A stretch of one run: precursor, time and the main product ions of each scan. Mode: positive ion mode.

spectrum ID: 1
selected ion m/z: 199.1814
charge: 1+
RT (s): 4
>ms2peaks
  199.1810 (100%)
  100.0773 (62%)
  128.1451 (32%)
  126.9733 (20%)
  131.9756 (12%)
  114.0565 (11%)
  83.0869 (8%)
  107.0865 (7%)
  155.0716 (7%)
  111.0815 (6%)
  82.9778 (5%)

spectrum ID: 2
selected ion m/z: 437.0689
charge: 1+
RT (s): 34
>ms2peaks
  149.0254 (100%)
  437.0681 (73%)
  120.0811 (69%)
  166.0888 (42%)
  228.9315 (29%)
  150.0284 (21%)
  188.0718 (18%)
  94.9308 (9%)
  167.0357 (7%)
  339.9687 (6%)
  215.9581 (6%)
  264.9244 (6%)
  333.4120 (6%)
  108.0481 (6%)
  191.8164 (5%)

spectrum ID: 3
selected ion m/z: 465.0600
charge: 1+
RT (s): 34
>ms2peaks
  120.0810 (100%)
  166.0865 (76%)
  465.0637 (37%)
  302.0132 (16%)
  246.9052 (9%)
  188.0726 (9%)
  91.9247 (6%)
  84.0824 (5%)
  265.7856 (5%)
  187.1823 (5%)
  121.0857 (5%)
  353.2740 (5%)
  174.2272 (4%)
  132.0688 (4%)
  130.1515 (4%)

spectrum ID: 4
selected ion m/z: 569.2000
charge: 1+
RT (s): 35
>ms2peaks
  120.0811 (100%)
  166.0864 (90%)
  224.0553 (16%)
  121.0846 (10%)
  167.0900 (10%)
  196.0606 (7%)
  242.0695 (4%)
  149.0617 (4%)
  131.0510 (3%)
  103.0558 (3%)
  225.0625 (2%)
  181.0387 (1%)

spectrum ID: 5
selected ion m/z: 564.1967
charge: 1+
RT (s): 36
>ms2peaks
  166.0863 (100%)
  120.0810 (96%)
  188.0735 (13%)
  167.0901 (9%)
  121.0859 (9%)
  222.0470 (5%)
  149.0610 (4%)
  205.1001 (3%)
  244.0271 (2%)
  121.0777 (2%)
  240.0576 (2%)
  131.0504 (2%)
  146.0610 (2%)
  382.0239 (2%)
  201.0082 (1%)
  197.9964 (1%)
  322.1924 (1%)
  175.0869 (1%)

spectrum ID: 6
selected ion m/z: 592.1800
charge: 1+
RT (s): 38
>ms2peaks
  120.0810 (100%)
  166.0864 (91%)
  188.0707 (17%)
  167.0903 (9%)
  121.0859 (9%)
  205.1003 (5%)
  146.0617 (4%)
  131.0501 (2%)
  149.0614 (2%)
  103.0555 (2%)
  91.9277 (2%)

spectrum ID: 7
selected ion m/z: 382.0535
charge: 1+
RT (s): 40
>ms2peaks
  220.1222 (100%)
  297.1497 (46%)
  120.0822 (40%)
  185.0451 (35%)
  151.0407 (34%)
  127.0407 (32%)
  166.0874 (25%)
  259.1966 (23%)
  136.0634 (23%)
  297.0969 (22%)
  188.9279 (20%)
  180.8608 (19%)

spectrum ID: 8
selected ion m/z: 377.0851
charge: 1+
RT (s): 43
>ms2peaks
  377.0841 (100%)
  120.0811 (34%)
  166.0886 (13%)
  147.0458 (9%)
  309.0890 (9%)
  233.0292 (7%)
  291.0789 (5%)
  169.0279 (4%)
  219.0203 (4%)
  215.0553 (4%)
  163.0411 (4%)
  199.0630 (3%)
  127.0403 (3%)
  369.9125 (3%)
  158.9975 (3%)
  336.9557 (2%)
  188.0746 (2%)
  330.3837 (2%)
  85.0294 (2%)

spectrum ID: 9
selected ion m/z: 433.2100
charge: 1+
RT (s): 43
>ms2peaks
  155.0703 (100%)
  433.2073 (33%)
  173.0834 (18%)
  217.1075 (15%)
  156.0760 (12%)
  111.0456 (11%)
  389.1883 (8%)
  83.0505 (6%)
  271.0640 (5%)
  127.0767 (3%)
  199.0987 (2%)
  191.0723 (2%)
  129.0562 (2%)
  208.0625 (2%)
  263.0121 (2%)
  174.0866 (2%)
  390.1911 (2%)
  345.1587 (2%)
  157.9366 (2%)
  129.0935 (1%)
  84.0825 (1%)
  81.9149 (1%)

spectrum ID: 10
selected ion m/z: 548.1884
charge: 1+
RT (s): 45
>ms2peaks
  188.0707 (100%)
  205.0972 (31%)
  146.0602 (19%)
  189.0740 (15%)
  206.1011 (5%)
  144.0829 (3%)
  147.0650 (3%)
  188.0471 (3%)
  159.0940 (3%)
  118.0663 (1%)
  132.0824 (1%)

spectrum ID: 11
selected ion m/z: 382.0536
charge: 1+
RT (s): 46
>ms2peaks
  382.0539 (100%)
  257.1015 (17%)
  220.1219 (12%)
  263.0108 (11%)
  252.0753 (9%)
  213.0259 (8%)
  180.0528 (8%)
  188.9262 (8%)
  127.0406 (8%)
  244.9974 (7%)
  185.0443 (7%)
  273.8293 (6%)
  173.0138 (6%)
  142.1389 (6%)
  154.9540 (6%)
  87.9065 (6%)
  163.0403 (6%)
  85.0300 (5%)
  95.8629 (5%)

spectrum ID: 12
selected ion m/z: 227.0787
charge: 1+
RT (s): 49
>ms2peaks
  227.0826 (100%)
  170.0835 (34%)
  163.0411 (33%)
  180.0682 (30%)
  182.0603 (27%)
  96.0071 (26%)
  182.0839 (25%)
  208.0640 (23%)
  210.0558 (23%)
  116.0717 (18%)
  194.0457 (16%)
  209.0651 (10%)
  182.0461 (9%)
  158.9980 (9%)
  136.0770 (9%)
  165.0443 (9%)
  181.0709 (8%)
  86.0978 (8%)
  173.0137 (7%)
  195.0520 (7%)
  113.9649 (7%)
  178.0519 (7%)

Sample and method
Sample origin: Zea mays
MS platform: Q-Exactive
Method: Q-Exactive LC-MS/MS
Health: healthy
Project: 3D-Maize I
Keywords: Maize, Metabolomics, LC-MS/MS
